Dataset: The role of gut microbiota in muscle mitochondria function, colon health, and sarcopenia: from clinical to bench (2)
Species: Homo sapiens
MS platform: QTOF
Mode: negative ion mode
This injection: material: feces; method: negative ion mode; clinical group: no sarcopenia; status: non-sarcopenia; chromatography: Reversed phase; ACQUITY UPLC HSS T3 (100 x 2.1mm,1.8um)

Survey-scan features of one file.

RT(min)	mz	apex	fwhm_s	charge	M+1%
2.90	198.907	3.0e2	17	-	-
2.91	420.056	3.5e2	9	-	-
2.91	220.846	3.3e2	13	-	-
2.93	203.832	3.1e2	7	-	-
2.93	215.083	1.0e3	3	-	-
2.95	229.156	4.8e2	2	-	-
2.95	455.098	4.6e2	11	-	-
2.95	159.045	4.2e2	5	-	-
2.95	109.030	4.1e2	7	-	-
2.95	137.025	4.0e2	9	-	-
2.96	457.044	1.1e3	4	-	-
2.96	419.133	6.1e2	3	-	-
2.96	255.066	5.1e2	6	-	-
2.96	263.056	4.1e2	2	-	-
2.96	444.054	3.7e2	4	-	-
2.96	329.066	3.5e2	9	-	-
2.97	455.029	9.4e2	5	-	-
2.97	395.053	4.5e2	4	-	-
2.97	375.108	4.4e2	3	-	-
2.97	453.013	3.7e2	5	-	-
2.97	358.064	3.6e2	7	-	-
2.97	479.025	3.0e2	3	-	-
2.97	281.854	6.8e2	3	-	-
2.97	201.021	6.1e2	3	-	-
2.97	261.892	4.6e2	3	-	-
2.97	435.919	3.8e2	3	-	-
2.97	218.942	3.7e2	2	-	-
2.97	279.979	3.5e2	2	-	-
2.97	955.968	3.0e2	14	-	-
2.98	363.144	7.7e2	3	-	-
2.98	277.006	4.2e2	3	-	-
2.98	514.891	3.0e2	8	-	-
2.99	279.858	7.0e2	4	-	-
2.99	187.098	4.3e2	54	-	-
2.99	165.020	2.7e2	4	-	-
3.01	689.263	3.8e2	7	-	-
3.01	369.119	3.6e2	2	-	-
3.02	237.077	4.2e2	6	-	-
3.02	355.045	9.6e2	9	-	-
3.02	161.061	3.9e2	9	-	-
3.02	166.865	2.9e2	5	-	-
3.02	489.137	2.8e2	2	-	-
3.03	351.974	9.2e2	2	-	-
3.03	347.917	8.4e2	4	-	-
3.03	288.108	7.7e2	3	-	-
3.03	204.030	7.7e2	3	-	-
3.03	159.081	6.9e2	2	-	-
3.03	147.081	5.5e2	3	-	-
3.03	265.084	5.3e2	2	-	-
3.03	82.071	4.3e2	2	-	-
3.03	233.086	3.9e2	2	-	-
3.03	291.988	3.6e2	6	-	-
3.03	315.998	3.1e2	2	-	-
3.04	263.087	1.2e3	3	-	-
3.04	268.061	9.5e2	2	-	-
3.04	389.947	8.2e2	3	-	-
3.04	203.093	6.7e2	3	-	-
3.04	244.028	6.4e2	3	-	-
3.04	241.041	5.8e2	3	-	-
3.04	251.056	4.9e2	3	-	-
3.04	205.050	4.7e2	4	-	-
3.04	341.070	4.2e2	3	-	-
3.04	403.935	3.5e2	2	-	-
3.05	303.032	5.9e2	3	-	-
3.05	265.050	5.7e2	20	-	-
3.05	309.040	4.9e2	18	-	-
3.05	209.045	3.9e2	5	-	-
3.05	395.134	3.0e2	5	-	-
3.07	363.118	7.4e2	3	-	-
3.07	393.892	3.0e2	29	-	-
3.07	99.082	2.5e2	4	-	-
3.07	97.066	5.5e2	2	-	-
3.07	243.124	5.4e2	7	-	-
3.07	393.118	5.1e2	4	-	-
3.07	419.135	3.0e2	2	-	-
3.08	245.034	7.3e2	3	-	-
3.08	169.049	4.2e2	2	-	-
3.08	259.118	3.7e2	2	-	-
3.08	181.050	3.2e2	3	-	-
3.09	248.009	2.8e2	2	-	-
3.10	201.077	3.9e2	2	-	-
3.10	129.056	3.0e2	7	-	-
3.12	151.040	1.1e3	3	-	-
3.12	109.030	1.1e3	4	-	-
3.12	313.878	5.9e2	2	-	-
3.12	311.880	5.1e2	2	-	-
3.12	107.051	4.7e2	3	-	-
3.12	203.832	4.6e2	12	-	-
3.12	158.082	5.9e2	2	-	-
3.12	270.084	3.7e2	4	-	-
3.12	379.103	3.6e2	5	-	-
3.13	305.066	4.0e2	4	-	-
3.13	457.044	3.6e2	4	-	-
3.13	377.125	3.0e2	3	-	-
3.14	189.858	3.7e2	7	-	-
3.15	287.056	4.0e2	5	-	-
3.15	269.915	2.9e2	4	-	-
3.16	213.076	5.6e2	4	-	-
3.16	198.906	3.2e2	4	-	-
3.17	411.106	7.1e2	2	-	-
3.17	438.126	4.8e2	2	-	-
3.17	375.130	7.6e2	3	-	-
3.17	255.087	6.6e2	3	-	-
3.17	312.134	4.6e2	3	-	-
3.17	145.862	3.8e2	7	-	-
3.17	375.072	3.3e2	4	-	-
3.18	165.020	4.8e2	17	-	-
3.18	172.098	4.3e2	5	-	-
3.18	393.892	3.9e2	5	-	-
3.18	227.129	3.7e2	2	-	-
3.19	220.062	8.1e2	5	-	-
3.19	195.933	4.6e2	56	-	-
3.19	311.115	4.0e2	3	-	-
3.19	185.082	3.7e2	4	-	-
3.20	393.119	3.4e2	3	-	-
3.21	241.118	9.5e2	3	-	-
3.21	287.104	5.7e2	4	-	-
3.21	331.118	3.3e2	2	-	-
3.22	207.066	5.3e2	5	-	-
3.22	293.066	4.2e2	3	-	-
3.22	487.123	3.9e2	34	-	-
3.22	424.087	5.1e2	3	-	-
3.22	459.061	4.9e2	3	-	-
3.22	420.057	4.7e2	12	-	-
3.22	254.103	4.2e2	2	-	-
3.22	347.117	2.9e2	2	-	-
3.23	422.072	6.8e2	6	-	-
3.23	457.045	4.8e2	5	-	-
3.23	455.030	4.2e2	5	-	-
3.24	410.034	1.1e3	2	-	-
3.24	281.106	8.2e2	4	-	-
3.24	179.035	5.7e2	5	-	-
3.24	375.070	3.0e2	3	-	-
3.25	231.069	1.0e3	4	-	-
3.25	450.005	7.0e2	2	-	-
3.25	412.032	5.8e2	2	-	-
3.25	161.061	4.3e2	2	-	-
3.25	316.090	4.0e2	4	-	-
3.25	370.148	3.1e2	2	-	-
3.26	493.291	9.8e2	3	1	35
3.26	275.113	6.2e2	4	-	-
3.26	141.017	4.7e2	64	-	-
3.26	377.124	4.5e2	3	-	-
3.26	405.119	4.4e2	5	-	-
3.26	955.968	3.1e2	15	-	-
3.26	129.056	2.6e2	3	-	-
3.27	158.082	5.7e2	2	-	-
3.27	241.108	4.1e2	2	-	-
3.27	185.082	3.0e2	11	-	-
3.27	203.092	3.4e2	2	-	-
3.27	357.213	2.4e2	2	-	-
3.28	243.081	5.9e2	2	-	-
3.28	215.093	5.2e2	6	-	-
3.28	253.071	3.4e2	3	-	-
3.29	349.092	1.2e3	3	-	-
3.29	137.061	9.9e2	3	-	-
3.29	1036.992	2.6e2	3	-	-
3.30	389.125	5.5e2	3	-	-
3.31	243.897	4.5e2	9	-	-
3.32	373.092	8.7e2	5	-	-
3.32	238.072	8.2e2	2	-	-
3.32	198.907	2.8e2	7	-	-
3.32	399.120	5.5e2	3	-	-
3.32	217.108	4.7e2	9	-	-
3.32	238.019	3.6e2	4	-	-
3.33	426.140	6.0e2	2	-	-
3.33	227.129	6.0e2	5	-	-
3.33	527.212	5.5e2	6	-	-
3.33	225.075	4.2e2	3	-	-
3.34	284.023	5.6e2	6	-	-
3.34	115.077	4.6e2	2	-	-
3.34	131.071	4.4e2	9	-	-
3.34	121.029	4.3e2	4	-	-
3.34	393.893	3.0e2	5	-	-
3.34	372.214	2.9e2	2	-	-
3.35	222.077	1.1e3	4	-	-
3.35	135.045	9.2e2	11	-	-
3.35	345.098	5.9e2	3	-	-
3.35	232.975	4.4e2	27	-	-
3.36	277.072	3.1e2	6	-	-
3.37	107.051	1.2e3	3	-	-
3.37	277.155	5.6e2	4	-	-
3.37	189.858	4.2e2	13	-	-
3.37	377.134	1.2e3	3	-	-
3.37	317.138	5.1e2	2	-	-
3.37	197.903	3.4e2	59	-	-
3.38	257.131	4.7e2	2	-	-
3.38	158.847	3.4e2	33	-	-
3.38	363.942	2.8e2	4	-	-
3.39	221.046	4.3e2	3	-	-
3.39	337.092	2.7e2	3	-	-
3.40	362.144	7.8e2	3	-	-
3.40	172.098	7.3e2	3	-	-
3.40	239.094	4.0e2	2	-	-
3.40	333.061	3.0e2	3	-	-
3.40	119.948	2.4e2	3	-	-
3.41	307.084	5.0e2	5	-	-
3.41	193.815	4.2e2	24	-	-
3.41	335.125	3.8e2	3	-	-
3.42	239.059	4.9e2	5	-	-
3.42	983.990	3.7e2	54	-	-
3.42	275.104	9.9e2	3	-	-
3.42	173.082	3.6e2	12	-	-
3.42	97.960	2.6e2	2	-	-
3.43	329.101	5.3e2	3	-	-
3.43	265.050	4.5e2	6	-	-
3.43	201.889	4.1e2	24	-	-
3.44	127.077	1.2e3	3	-	-
3.44	394.114	9.4e2	3	-	-
3.44	367.096	4.0e2	2	-	-
3.44	429.087	3.8e2	2	-	-
3.44	259.119	2.8e2	3	-	-
3.45	283.097	1.2e3	4	-	-
3.45	255.123	6.1e2	3	-	-
3.46	450.025	5.5e2	2	-	-
3.46	325.159	4.8e2	3	-	-
3.46	217.851	3.2e2	8	-	-
3.47	350.181	9.3e2	3	-	-
3.47	448.027	4.8e2	3	-	-
3.47	376.072	4.1e2	3	-	-
3.47	257.139	5.0e2	4	-	-
3.47	345.098	3.6e2	7	-	-
3.48	331.083	7.2e2	3	-	-
3.48	375.141	6.5e2	4	-	-
3.48	209.083	4.4e2	7	-	-
3.48	309.039	3.5e2	21	-	-
3.49	247.118	1.1e3	4	-	-
3.49	165.056	6.9e2	10	-	-
3.49	223.842	5.6e2	51	-	-
3.50	361.093	4.2e2	5	-	-
3.50	117.020	3.7e2	23	-	-
3.51	172.098	6.3e2	2	-	-
3.51	374.123	5.1e2	3	-	-
3.51	121.029	3.8e2	4	-	-
3.51	171.066	3.6e2	9	-	-
3.51	166.865	3.3e2	3	-	-
3.52	367.988	1.1e3	2	-	-
3.52	225.113	7.9e2	3	-	-
3.52	369.985	7.7e2	2	-	-
3.52	405.961	7.2e2	2	-	-
3.52	119.037	5.3e2	31	-	-
3.52	291.088	2.8e2	4	-	-
3.53	403.964	8.1e2	2	-	-
3.53	265.106	8.1e2	3	-	-
3.53	201.113	5.2e2	62	-	-
3.53	415.103	2.7e2	3	-	-
3.54	253.086	7.6e2	5	-	-
3.54	363.109	4.8e2	3	-	-
3.54	220.846	3.9e2	32	-	-
3.56	309.100	6.0e2	12	-	-
3.56	285.102	5.6e2	3	-	-
3.56	215.092	5.2e2	8	-	-
3.56	97.960	3.1e2	4	-	-
3.57	244.043	6.5e2	2	-	-
3.57	323.901	5.2e2	6	-	-
3.58	285.928	1.3e3	5	-	-
3.58	283.931	1.2e3	3	-	-
3.58	141.056	8.7e2	3	-	-
3.58	403.138	5.7e2	5	-	-
3.58	289.071	4.8e2	3	-	-
3.58	279.015	4.0e2	2	-	-
3.58	278.103	3.8e2	2	-	-
3.58	215.128	2.9e2	5	-	-
3.59	283.097	4.9e2	5	-	-
3.59	317.113	4.5e2	2	-	-
3.59	514.891	3.5e2	8	-	-
3.60	303.136	3.8e2	2	-	-
3.61	285.170	1.1e3	5	-	-
3.61	287.925	5.6e2	20	-	-
3.61	254.103	4.3e2	2	-	-
3.61	1036.992	3.0e2	5	-	-
3.61	269.952	5.2e2	26	-	-
3.61	201.888	3.8e2	3	-	-
3.61	165.913	3.7e2	39	-	-
3.61	119.947	3.0e2	4	-	-
3.62	361.139	1.0e3	3	-	-
3.62	199.097	5.1e2	58	-	-
3.62	271.948	3.5e2	14	-	-
3.63	283.028	7.1e2	3	-	-
3.63	285.108	6.6e2	3	-	-
3.63	247.155	5.3e2	5	-	-
3.64	121.029	7.8e2	6	-	-
3.64	361.092	3.7e2	4	-	-
3.64	375.108	3.1e2	4	-	-
3.64	146.091	2.9e2	4	-	-
3.65	247.118	6.8e2	4	-	-
3.65	407.133	3.8e2	3	-	-
3.66	297.077	1.1e3	3	-	-
3.66	598.356	5.9e2	3	-	-
3.66	255.066	5.2e2	3	-	-
3.66	373.093	2.9e2	7	-	-
3.66	359.133	3.6e2	2	-	-
3.66	189.858	3.3e2	9	-	-
3.67	378.083	1.1e3	4	-	-
3.67	99.082	5.9e2	40	-	-
3.67	351.063	5.8e2	4	-	-
3.67	317.102	3.5e2	3	-	-
3.67	109.030	2.9e2	2	-	-
3.68	321.145	7.3e2	3	-	-
3.68	413.055	2.8e2	3	-	-
3.70	361.130	6.1e2	4	-	-
3.70	383.207	4.0e2	2	-	-
3.70	171.066	3.0e2	8	-	-
3.71	365.972	1.3e3	3	-	-
3.71	401.949	9.9e2	3	-	-
3.71	403.946	7.7e2	3	-	-
3.71	367.969	7.0e2	3	-	-
3.71	410.109	4.6e2	2	-	-
3.71	304.103	4.2e2	2	-	-
3.71	359.136	4.2e2	2	-	-
3.71	361.056	3.4e2	2	-	-
3.71	383.089	3.4e2	2	-	-
3.71	323.161	9.0e2	6	-	-
3.71	263.090	7.4e2	4	-	-
3.71	129.092	5.1e2	3	-	-
3.71	389.968	2.9e2	3	-	-
3.71	983.989	2.8e2	4	-	-
3.72	331.151	6.6e2	3	-	-
3.72	115.077	6.5e2	2	-	-
3.72	277.119	4.3e2	2	-	-
3.72	509.201	4.2e2	2	-	-
3.72	426.188	3.2e2	2	-	-
3.72	363.941	2.8e2	4	-	-
3.73	159.066	1.1e3	3	-	-
3.73	297.098	3.4e2	5	-	-
3.74	355.104	8.6e2	3	-	-
3.74	252.033	4.0e2	2	-	-
3.74	307.082	3.6e2	7	-	-
3.74	327.087	2.9e2	2	-	-
3.75	373.093	4.2e2	6	-	-
3.76	192.958	6.3e2	61	-	-
3.76	419.133	3.9e2	3	-	-
3.76	202.110	3.8e2	4	-	-
3.76	219.124	3.6e2	2	-	-
3.76	290.125	1.2e3	5	1	25
3.76	111.082	8.9e2	3	-	-
3.76	261.134	7.6e2	5	-	-
3.76	335.920	4.4e2	2	-	-
3.76	981.016	3.9e2	87	-	-
3.76	166.866	3.3e2	6	-	-
3.76	357.061	2.7e2	4	-	-
3.77	206.082	1.0e3	3	-	-
3.77	164.036	3.5e2	2	-	-
3.77	195.064	2.8e2	2	-	-
3.78	475.916	5.4e2	4	-	-
3.78	271.097	3.2e2	2	-	-
3.78	349.047	3.1e2	3	-	-
3.78	120.045	3.0e2	2	-	-
3.79	247.155	6.5e2	3	-	-
3.79	477.922	5.7e2	3	-	-
3.79	473.910	5.5e2	4	-	-
3.79	295.122	3.9e2	2	-	-
3.79	437.936	3.8e2	3	-	-
3.79	109.030	3.6e2	3	-	-
3.80	351.063	1.1e3	4	-	-
3.80	165.056	6.9e2	3	-	-
3.80	413.054	5.0e2	3	-	-
3.80	439.945	4.8e2	2	-	-
3.81	157.087	8.5e2	20	-	-
3.81	347.150	4.9e2	2	-	-
3.81	375.108	3.1e2	3	-	-
3.81	391.139	7.0e2	3	-	-
3.81	243.898	3.5e2	15	-	-
3.81	514.891	3.2e2	4	-	-
3.81	217.850	3.2e2	3	-	-
3.82	97.960	3.4e2	5	-	-
3.83	179.118	4.8e2	2	-	-
3.83	303.087	4.6e2	3	-	-
3.83	393.892	3.6e2	9	-	-
3.83	171.103	3.2e2	2	-	-
3.84	198.907	3.5e2	22	-	-
3.85	275.149	4.4e2	2	-	-
3.85	203.129	3.9e2	3	-	-
3.86	283.155	1.1e3	3	-	-
3.86	361.222	9.8e2	5	-	-
3.86	209.949	6.8e2	27	-	-
3.86	225.113	5.0e2	4	-	-
3.86	426.029	1.2e3	3	-	-
3.86	364.160	7.8e2	3	-	-
3.86	428.027	6.8e2	2	-	-
3.86	345.100	5.0e2	6	-	-
3.86	327.050	4.6e2	9	-	-
3.86	464.004	3.4e2	2	-	-
3.86	261.134	3.1e2	4	-	-
3.86	363.941	3.0e2	3	-	-
3.86	349.131	2.9e2	2	-	-
3.87	325.034	4.5e2	4	-	-
3.88	397.093	5.1e2	4	-	-
3.88	213.113	4.5e2	38	-	-
3.88	420.092	4.3e2	3	-	-
3.88	422.107	4.3e2	2	-	-
3.88	339.087	3.6e2	3	-	-
3.88	165.912	3.0e2	7	-	-
3.89	257.082	1.2e3	3	-	-
3.89	332.114	6.2e2	3	-	-
3.89	395.082	5.7e2	3	-	-
3.89	186.113	4.5e2	3	-	-
3.89	361.098	4.1e2	6	-	-
3.89	327.893	3.6e2	3	-	-
3.89	244.118	3.5e2	2	-	-
